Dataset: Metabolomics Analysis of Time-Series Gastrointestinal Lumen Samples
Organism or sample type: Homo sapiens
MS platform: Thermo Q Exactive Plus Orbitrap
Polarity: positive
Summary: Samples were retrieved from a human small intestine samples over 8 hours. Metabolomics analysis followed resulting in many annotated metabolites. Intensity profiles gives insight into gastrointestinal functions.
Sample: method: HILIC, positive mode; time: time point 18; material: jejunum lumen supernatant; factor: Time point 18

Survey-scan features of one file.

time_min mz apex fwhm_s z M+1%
4.63 214.1436 2.9e5 2 - -
4.63 125.0712 2.1e5 39 - -
4.64 484.3103 8.0e5 3 1 32
4.64 551.3494 2.0e5 3 1 18
4.65 506.2922 4.7e5 4 1 35
4.65 300.2178 2.7e5 7 - -
4.65 139.0506 4.6e5 4 - -
4.66 69.0450 9.7e5 1 - -
4.67 60.0641 2.1e5 3 - -
4.68 77.0388 1.6e6 9 1 8
4.68 205.0436 9.0e5 11 - -
4.68 214.0329 6.6e5 8 1 12
4.68 206.0515 1.8e6 11 - -
4.68 251.0491 6.3e5 10 - -
4.68 252.1170 3.6e5 10 - -
4.69 223.9887 2.4e5 15 - -
4.69 142.1230 2.0e5 5 - -
4.70 60.0447 9.6e5 7 - -
4.70 84.0639 3.5e5 65 - -
4.71 225.0698 1.7e6 8 1 11
4.71 224.0625 2.6e5 9 - -
4.71 77.0388 1.6e6 5 - -
4.71 124.0872 4.6e5 26 - -
4.71 223.0544 4.4e5 11 - -
4.72 270.1279 7.8e5 8 1 14
4.72 125.1077 1.8e5 27 - -
4.73 88.1123 1.4e6 9 1 7
4.73 122.1012 1.8e5 7 - -
4.73 214.1017 1.0e6 36 - -
4.73 84.0810 3.4e5 10 - -
4.73 103.9558 3.2e5 15 - -
4.74 113.1076 2.0e5 26 - -
4.75 214.0314 6.2e5 6 - -
4.75 214.1509 4.2e5 2 - -
4.75 105.0450 2.5e5 31 - -
4.75 94.0654 8.6e5 1 - -
4.75 288.2179 3.2e5 4 - -
4.75 550.3421 2.3e5 3 - -
4.75 290.2697 1.9e5 21 - -
4.75 103.1313 1.9e5 16 - -
4.76 309.1817 4.6e5 3 - -
4.76 72.0810 2.1e5 15 - -
4.77 105.9541 1.8e5 13 - -
4.78 130.1594 2.7e5 26 - -
4.78 300.2908 2.2e5 4 - -
4.79 94.0654 2.3e6 4 1 7
4.79 118.0865 4.0e5 24 - -
4.79 92.0371 3.3e5 3 - -
4.79 111.0920 3.3e5 12 - -
4.80 146.9807 1.3e6 76 - -
4.80 123.1000 8.8e5 7 - -
4.80 214.1495 5.3e5 5 - -
4.80 138.0917 2.7e5 11 - -
4.80 189.0739 1.8e5 4 - -
4.81 310.2022 8.2e5 6 1 20
4.81 358.2597 6.9e5 5 1 24
4.83 257.1140 1.3e6 4 1 13
4.83 268.2642 1.4e6 3 1 17
4.83 214.0334 5.9e5 5 - -
4.84 735.5898 9.8e5 2 1 56
4.85 274.2748 5.6e5 26 - -
4.85 481.3650 3.8e5 3 - -
4.85 214.0711 3.0e5 5 - -
4.85 89.0792 1.8e5 10 - -
4.86 91.0544 1.2e6 2 - -
4.86 488.2785 5.2e5 3 1 30
4.86 444.3809 2.1e5 4 - -
4.87 214.1482 6.1e5 10 - -
4.87 656.3741 3.0e5 3 - -
4.89 119.0858 8.5e5 5 - -
4.89 450.1537 6.3e5 4 - -
4.89 321.2584 3.4e5 3 - -
4.89 119.0688 3.4e5 83 - -
4.90 339.2691 1.4e6 5 1 37
4.90 881.6266 4.1e5 3 1 39
4.90 103.8260 3.5e5 5 - -
4.90 149.1329 3.3e5 2 - -
4.90 99.9576 2.3e5 10 - -
4.90 91.0544 2.4e6 3 1 5
4.90 103.5730 2.2e6 5 - -
4.90 77.0387 1.9e6 8 1 8
4.90 105.0701 1.7e6 5 - -
4.90 286.2748 1.6e6 3 - -
4.90 108.3264 9.6e5 5 - -
4.90 115.0545 7.3e5 3 - -
4.90 117.0701 6.5e5 3 - -
4.90 201.1642 6.4e5 3 - -
4.90 116.8348 6.3e5 5 - -
4.90 79.0544 6.2e5 3 - -
4.90 131.0858 6.1e5 4 - -
4.90 108.3288 6.0e5 4 - -
4.90 268.2642 5.5e5 2 - -
4.90 93.0701 4.9e5 3 - -
4.90 735.5898 4.6e5 2 - -
4.90 116.8374 4.0e5 4 - -
4.90 107.0858 3.9e5 3 - -
4.90 159.1172 3.6e5 4 - -
4.90 141.0701 3.3e5 3 - -
4.90 121.1015 1.9e5 12 - -
4.90 142.0781 1.9e5 3 - -
